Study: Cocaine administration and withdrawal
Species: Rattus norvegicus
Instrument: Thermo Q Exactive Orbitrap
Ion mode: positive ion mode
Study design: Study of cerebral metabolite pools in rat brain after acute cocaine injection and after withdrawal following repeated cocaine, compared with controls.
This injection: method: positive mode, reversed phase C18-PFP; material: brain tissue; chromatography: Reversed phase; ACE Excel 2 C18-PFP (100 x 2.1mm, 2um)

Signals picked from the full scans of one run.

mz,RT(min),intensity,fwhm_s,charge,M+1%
562.1,2.77,4.8e4,3,-,-
184.0,2.77,4.5e4,3,-,-
660.7,2.77,3.4e4,4,-,-
564.2,2.77,3.1e4,4,-,-
339.3,2.77,2.9e4,2,-,-
340.3,2.77,2.8e4,1,-,-
495.6,2.78,1.1e5,2,1,14
836.7,2.78,4.0e4,4,-,-
756.1,2.78,3.0e4,2,1,65
304.2,2.78,2.9e4,8,-,-
238.2,2.78,1.1e5,2,1,25
373.1,2.78,7.4e4,3,1,29
825.2,2.78,6.6e4,3,-,-
824.4,2.78,5.6e4,3,-,-
621.9,2.78,4.1e4,2,1,56
240.2,2.78,3.8e4,2,-,-
743.8,2.78,3.8e4,4,-,-
627.5,2.78,3.2e4,2,-,-
591.6,2.79,6.2e4,2,-,-
332.1,2.79,4.3e4,2,-,-
800.7,2.79,4.1e4,2,-,-
537.1,2.79,3.7e4,3,-,-
602.5,2.79,2.8e4,3,1,52
538.5,2.80,9.4e4,3,-,-
536.1,2.80,5.3e4,2,-,-
323.2,2.80,4.7e4,2,-,-
630.1,2.80,4.1e4,3,-,-
837.1,2.80,3.4e4,3,1,37
697.5,2.80,3.1e4,6,-,-
531.1,2.80,2.8e4,4,-,-
898.1,2.80,2.7e4,3,-,-
647.3,2.80,2.6e4,4,-,-
493.5,2.80,1.0e5,3,1,28
742.8,2.80,7.4e4,2,-,-
860.2,2.80,6.5e4,2,-,-
619.8,2.80,4.9e4,2,-,-
752.9,2.80,4.4e4,2,1,67
985.4,2.80,4.0e4,2,-,-
810.1,2.80,3.5e4,2,-,-
928.1,2.80,3.1e4,2,1,82
714.4,2.80,2.9e4,3,-,-
755.3,2.80,2.8e4,6,-,-
803.6,2.81,1.1e5,2,1,22
739.3,2.81,8.4e4,2,-,-
178.1,2.81,8.0e4,2,-,-
872.8,2.81,4.3e4,2,-,-
847.8,2.81,2.9e4,2,-,-
693.1,2.81,2.7e4,7,-,-
652.3,2.82,9.6e4,4,-,-
803.3,2.82,5.6e4,3,1,63
161.1,2.82,5.3e4,3,-,-
881.9,2.82,4.4e4,3,1,84
664.4,2.82,3.4e4,4,-,-
522.0,2.82,3.3e4,4,-,-
440.4,2.82,3.1e4,3,-,-
733.3,2.82,2.7e4,7,-,-
980.6,2.82,2.6e4,3,-,-
727.5,2.82,1.3e5,3,1,35
874.0,2.82,6.0e4,3,-,-
371.2,2.82,5.8e4,2,-,-
430.3,2.82,4.5e4,3,1,34
767.8,2.82,4.3e4,2,-,-
791.7,2.82,3.3e4,3,-,-
983.2,2.82,3.1e4,12,-,-
738.6,2.82,3.1e4,3,-,-
699.1,2.83,9.2e4,3,1,66
655.3,2.83,8.8e4,2,-,-
340.3,2.83,6.0e4,2,-,-
212.1,2.83,5.7e4,2,-,-
808.1,2.83,5.2e4,3,-,-
727.2,2.83,5.0e4,2,-,-
216.0,2.83,4.8e4,2,-,-
561.3,2.83,4.7e4,3,-,-
229.2,2.83,3.8e4,2,-,-
768.6,2.83,3.8e4,4,-,-
454.3,2.83,3.7e4,3,-,-
486.3,2.83,3.6e4,4,-,-
993.7,2.83,3.3e4,2,-,-
710.0,2.83,3.1e4,4,-,-
618.7,2.83,2.9e4,4,-,-
523.7,2.83,2.6e4,5,-,-
149.1,2.84,1.2e5,8,-,-
698.4,2.84,1.0e5,3,-,-
575.0,2.84,4.6e4,6,-,-
605.1,2.84,4.6e4,4,-,-
709.7,2.84,3.1e4,4,-,-
858.3,2.84,3.1e4,2,-,-
950.4,2.84,3.0e4,2,-,-
625.7,2.84,2.7e4,5,-,-
532.5,2.84,6.0e4,2,-,-
605.8,2.84,3.9e4,5,-,-
507.2,2.84,3.7e4,2,-,-
661.9,2.84,3.1e4,6,-,-
538.7,2.84,3.1e4,4,-,-
315.2,2.84,3.1e4,2,-,-
694.3,2.85,6.2e4,2,-,-
194.1,2.85,4.7e4,7,-,-
853.2,2.85,4.7e4,2,-,-
276.1,2.85,4.4e4,2,-,-
933.3,2.85,3.3e4,2,-,-
237.1,2.85,3.1e4,5,-,-
80.3,2.85,2.6e4,21,-,-
860.8,2.86,1.1e5,3,-,-
339.2,2.86,9.1e4,2,-,-
859.8,2.86,7.5e4,3,-,-
890.7,2.86,7.2e4,3,-,-
818.1,2.86,6.0e4,2,-,-
595.1,2.86,4.6e4,5,-,-
333.2,2.86,4.0e4,2,-,-
717.5,2.86,4.0e4,6,1,39
735.6,2.86,3.9e4,2,-,-
593.2,2.86,3.7e4,6,-,-
869.0,2.86,3.3e4,7,-,-
852.5,2.86,3.1e4,4,-,-
680.3,2.86,3.1e4,7,1,65
334.1,2.86,3.1e4,3,-,-
738.2,2.86,3.0e4,5,-,-
475.2,2.86,2.9e4,2,-,-
521.5,2.86,2.9e4,6,-,-
860.3,2.86,1.1e5,3,1,39
774.9,2.86,5.9e4,2,-,-
507.8,2.86,4.7e4,2,-,-
772.0,2.86,4.5e4,2,-,-
271.2,2.86,4.4e4,2,1,28
806.1,2.86,4.2e4,3,-,-
936.8,2.86,3.1e4,2,-,-
632.9,2.86,2.9e4,5,-,-
983.9,2.86,2.6e4,5,-,-
399.3,2.87,7.6e4,2,1,30
476.0,2.87,5.9e4,2,-,-
760.5,2.87,5.3e4,3,-,-
751.3,2.87,4.4e4,3,-,-
359.2,2.87,2.9e4,2,-,-
847.1,2.87,2.8e4,2,-,-
651.5,2.88,1.1e5,3,-,-
547.2,2.88,7.1e4,3,-,-
868.1,2.88,5.6e4,5,-,-
657.9,2.88,4.4e4,4,-,-
728.6,2.88,4.1e4,4,-,-
456.6,2.88,4.0e4,3,-,-
761.1,2.88,3.9e4,4,-,-
730.2,2.88,3.4e4,5,1,71
751.6,2.88,3.2e4,7,-,-
397.2,2.88,2.9e4,3,-,-
848.3,2.88,2.7e4,1,-,-
570.7,2.89,1.2e5,2,-,-
546.8,2.89,8.7e4,4,-,-
888.2,2.89,5.2e4,3,-,-
789.7,2.89,4.7e4,5,-,-
650.7,2.89,4.3e4,5,-,-
519.3,2.89,4.0e4,3,-,-
278.2,2.89,3.8e4,1,-,-
831.5,2.89,3.2e4,4,-,-
704.3,2.89,3.1e4,7,-,-
635.6,2.89,2.9e4,4,-,-
797.0,2.89,2.7e4,7,-,-
537.8,2.89,2.6e4,4,-,-
669.9,2.89,1.0e5,3,-,-
445.2,2.89,9.9e4,2,1,27
666.9,2.89,9.5e4,3,-,-
314.2,2.89,5.8e4,2,-,-
529.0,2.89,4.3e4,2,-,-
678.0,2.89,3.7e4,5,-,-
760.2,2.89,3.4e4,5,-,-
508.2,2.89,2.6e4,2,-,-
665.6,2.90,7.9e4,3,-,-
661.4,2.90,5.1e4,7,-,-
832.7,2.90,4.7e4,3,-,-
645.3,2.90,4.2e4,3,-,-
501.2,2.90,4.0e4,4,-,-
92.5,2.90,3.5e4,3,-,-
518.4,2.90,3.4e4,4,-,-
680.9,2.90,3.2e4,3,-,-
985.6,2.90,3.1e4,6,-,-
669.5,2.91,1.1e5,2,-,-
468.6,2.91,8.4e4,2,1,23
194.9,2.91,4.9e4,5,-,-
500.6,2.91,4.0e4,4,-,-
646.1,2.91,3.3e4,10,-,-
418.2,2.91,2.8e4,3,-,-
844.9,2.91,2.6e4,3,-,-
820.3,2.91,7.4e4,4,1,64
823.8,2.91,7.2e4,3,-,-
596.8,2.91,6.6e4,2,-,-
833.9,2.91,5.2e4,4,-,-
678.8,2.91,3.8e4,3,-,-
831.2,2.91,3.6e4,5,-,-
693.7,2.91,3.3e4,7,-,-
835.2,2.91,3.3e4,7,-,-
699.6,2.91,3.2e4,3,-,-
494.0,2.91,3.0e4,2,-,-
659.4,2.91,2.9e4,5,-,-
700.6,2.91,2.6e4,3,-,-
687.3,2.92,1.2e5,2,1,50
755.9,2.92,1.1e5,3,-,-
373.1,2.92,9.1e4,4,-,-
831.9,2.92,6.7e4,3,-,-
822.4,2.92,6.6e4,5,-,-
617.2,2.92,6.4e4,3,1,45
824.3,2.92,6.0e4,2,1,42
914.9,2.92,5.8e4,2,-,-
682.3,2.92,4.6e4,3,-,-
736.6,2.92,3.9e4,3,1,41
683.2,2.92,3.8e4,3,-,-
858.7,2.92,3.8e4,1,-,-
757.3,2.92,3.6e4,3,-,-
694.7,2.92,3.6e4,2,-,-
828.7,2.92,3.5e4,2,-,-
631.2,2.92,2.9e4,3,-,-
893.9,2.92,2.9e4,6,-,-
454.0,2.92,2.9e4,2,-,-
823.4,2.93,6.5e4,4,-,-
807.0,2.93,3.4e4,8,-,-
889.9,2.93,3.2e4,3,-,-
829.4,2.93,3.1e4,8,-,-
917.0,2.93,2.9e4,4,-,-
871.6,2.93,2.6e4,6,-,-
277.1,2.93,4.8e4,2,-,-
885.6,2.93,4.0e4,4,-,-
807.8,2.93,3.8e4,2,-,-
863.5,2.93,3.7e4,5,-,-
948.4,2.93,2.9e4,3,-,-
828.0,2.93,2.7e4,9,-,-
490.6,2.94,1.2e5,2,1,22
749.8,2.94,8.1e4,3,1,44
413.8,2.94,6.3e4,2,-,-
882.7,2.94,6.1e4,3,-,-
953.1,2.94,5.2e4,4,-,-
866.5,2.94,4.5e4,2,-,-
747.8,2.94,4.3e4,6,-,-
919.5,2.94,4.2e4,2,-,-
935.7,2.94,4.1e4,4,-,-
936.3,2.94,4.0e4,4,1,78
82.9,2.94,3.6e4,8,-,-
780.0,2.94,3.6e4,8,-,-
529.4,2.94,3.4e4,4,-,-
753.2,2.94,2.9e4,2,-,-
813.8,2.94,2.8e4,4,-,-
300.2,2.94,2.8e4,3,-,-
774.6,2.94,2.6e4,4,-,-
441.8,2.95,1.2e5,2,-,-
440.8,2.95,1.1e5,2,-,-
95.3,2.95,1.1e5,9,-,-
704.7,2.95,4.2e4,4,-,-
690.6,2.95,3.8e4,4,-,-
736.2,2.95,3.3e4,4,-,-
934.5,2.95,3.2e4,3,-,-
763.4,2.95,2.9e4,5,-,-
958.6,2.95,2.6e4,4,-,-
438.8,2.95,1.1e5,1,-,-
705.3,2.95,8.5e4,2,-,-
212.9,2.95,5.9e4,3,-,-
973.8,2.95,5.3e4,2,-,-
704.0,2.95,5.0e4,2,-,-
951.7,2.95,4.5e4,3,1,70
769.9,2.95,4.3e4,2,1,70
502.2,2.95,4.2e4,2,-,-
690.2,2.95,4.2e4,4,-,-
865.3,2.95,4.1e4,2,-,-
214.0,2.95,4.1e4,2,-,-
714.3,2.95,3.9e4,4,-,-
981.1,2.95,3.5e4,2,-,-
953.7,2.95,3.5e4,3,-,-
561.3,2.95,3.4e4,4,-,-
996.5,2.95,3.2e4,2,-,-
744.9,2.95,3.2e4,3,-,-
901.3,2.95,2.9e4,4,1,79
843.9,2.95,2.9e4,2,-,-
861.7,2.95,2.8e4,2,-,-
796.9,2.95,2.8e4,3,-,-
746.5,2.95,2.7e4,2,-,-
917.9,2.96,1.2e5,2,1,41
862.9,2.96,8.9e4,2,-,-
679.8,2.96,5.1e4,5,-,-
752.3,2.96,4.9e4,2,1,68
845.7,2.96,4.6e4,5,1,57
105.1,2.96,4.4e4,71,-,-
891.2,2.96,4.1e4,4,-,-
656.0,2.96,4.1e4,3,-,-
785.5,2.96,3.9e4,2,-,-
883.8,2.96,3.8e4,5,-,-
748.7,2.96,3.5e4,2,-,-
660.3,2.96,3.4e4,11,-,-
899.4,2.96,3.3e4,4,-,-
835.8,2.96,3.3e4,7,-,-
923.7,2.96,3.2e4,4,-,-
881.6,2.96,3.0e4,6,-,-
894.7,2.96,2.9e4,5,-,-
956.2,2.96,2.9e4,3,-,-
500.3,2.96,2.7e4,4,-,-
930.7,2.96,2.7e4,5,-,-
926.2,2.96,2.6e4,3,-,-
798.2,2.97,1.2e5,3,-,-
612.4,2.97,1.0e5,3,-,-
195.1,2.97,9.2e4,24,-,-
142.2,2.97,9.1e4,2,-,-
663.2,2.97,6.8e4,2,-,-
615.5,2.97,6.0e4,2,-,-
602.2,2.97,6.0e4,2,1,55
656.8,2.97,5.5e4,4,-,-
930.1,2.97,4.5e4,2,-,-
415.2,2.97,4.1e4,2,-,-
659.8,2.97,4.1e4,3,-,-
846.2,2.97,4.0e4,7,-,-
874.8,2.97,3.9e4,4,-,-
671.1,2.97,3.8e4,4,-,-
864.5,2.97,3.7e4,5,-,-
512.4,2.97,2.9e4,2,-,-
651.8,2.97,1.1e5,3,-,-
817.3,2.97,9.5e4,2,-,-
640.5,2.97,8.6e4,3,-,-
653.2,2.97,7.8e4,4,-,-
816.4,2.97,6.2e4,4,-,-
605.2,2.97,4.3e4,4,-,-
806.1,2.97,4.2e4,3,-,-
607.6,2.97,3.5e4,5,-,-
707.0,2.97,3.5e4,9,-,-
714.9,2.97,3.4e4,4,-,-
943.7,2.97,3.3e4,2,-,-
790.8,2.97,3.3e4,3,-,-
671.6,2.97,3.1e4,5,-,-
873.1,2.97,2.8e4,5,-,-
730.9,2.97,2.7e4,4,-,-
546.9,2.98,1.3e5,2,-,-
632.8,2.98,1.0e5,2,1,38
800.6,2.98,5.1e4,5,-,-
725.4,2.98,5.0e4,4,-,-
886.6,2.98,4.8e4,2,1,66
250.0,2.98,4.6e4,2,-,-
754.8,2.98,4.4e4,2,-,-
685.4,2.98,4.2e4,6,-,-
708.0,2.98,4.0e4,2,-,-
608.0,2.98,4.0e4,5,-,-
115.2,2.98,3.9e4,126,-,-
594.3,2.98,3.4e4,3,-,-
751.2,2.98,3.4e4,3,-,-
645.9,2.98,3.2e4,4,-,-
927.8,2.98,3.2e4,7,-,-
867.2,2.98,3.1e4,4,-,-
663.7,2.98,3.0e4,4,-,-
689.6,2.98,2.8e4,4,-,-
576.0,2.98,2.7e4,4,-,-
724.8,2.99,1.0e5,3,-,-
695.9,2.99,9.5e4,2,-,-
843.1,2.99,6.5e4,3,-,-
809.7,2.99,5.5e4,2,-,-
579.5,2.99,4.9e4,2,-,-
729.1,2.99,4.1e4,2,-,-
716.0,2.99,3.5e4,3,-,-
741.5,2.99,3.2e4,3,-,-
568.4,2.99,2.9e4,2,-,-
693.1,2.99,2.7e4,2,-,-
888.7,2.99,2.7e4,4,-,-
682.3,2.99,1.2e5,4,-,-
650.9,2.99,6.5e4,4,-,-
210.0,2.99,5.4e4,12,-,-
695.4,2.99,5.1e4,3,-,-
729.7,2.99,4.3e4,7,-,-
787.4,2.99,4.2e4,5,-,-
697.2,2.99,3.4e4,4,1,68
551.1,2.99,3.1e4,2,-,-
927.1,2.99,3.0e4,5,-,-
886.1,2.99,3.0e4,7,-,-
625.1,2.99,2.9e4,6,-,-
556.8,2.99,2.9e4,6,-,-
717.4,2.99,2.7e4,6,-,-
113.2,2.99,2.6e4,32,-,-
638.0,3.00,1.1e5,4,-,-
684.3,3.00,8.6e4,3,-,-
722.1,3.00,7.7e4,3,-,-
630.9,3.00,4.8e4,4,-,-
726.5,3.00,3.1e4,3,-,-
943.9,3.00,2.7e4,3,-,-
813.3,3.01,1.3e5,3,1,63
723.1,3.01,7.5e4,2,-,-
815.0,3.01,6.8e4,3,-,-
598.1,3.01,6.8e4,2,-,-
800.3,3.01,6.7e4,4,-,-
801.4,3.01,6.6e4,3,-,-
802.3,3.01,5.5e4,3,-,-
611.2,3.01,4.9e4,4,-,-
747.1,3.01,4.6e4,4,1,69
809.0,3.01,4.4e4,5,-,-
870.4,3.01,4.4e4,4,-,-
928.3,3.01,4.0e4,4,-,-
781.3,3.01,3.8e4,6,-,-
796.5,3.01,3.6e4,2,-,-
262.1,3.01,3.1e4,2,-,-
716.4,3.01,3.1e4,6,-,-
626.9,3.01,3.1e4,3,-,-
82.9,3.01,3.1e4,11,-,-
924.3,3.01,3.0e4,2,-,-
717.0,3.01,3.0e4,3,-,-
677.5,3.01,3.0e4,2,-,-
830.7,3.01,2.9e4,4,-,-
487.5,3.01,2.8e4,2,-,-
841.6,3.01,1.0e5,2,-,-
611.5,3.01,7.3e4,3,-,-
601.6,3.01,7.2e4,3,-,-
636.6,3.01,5.6e4,4,-,-
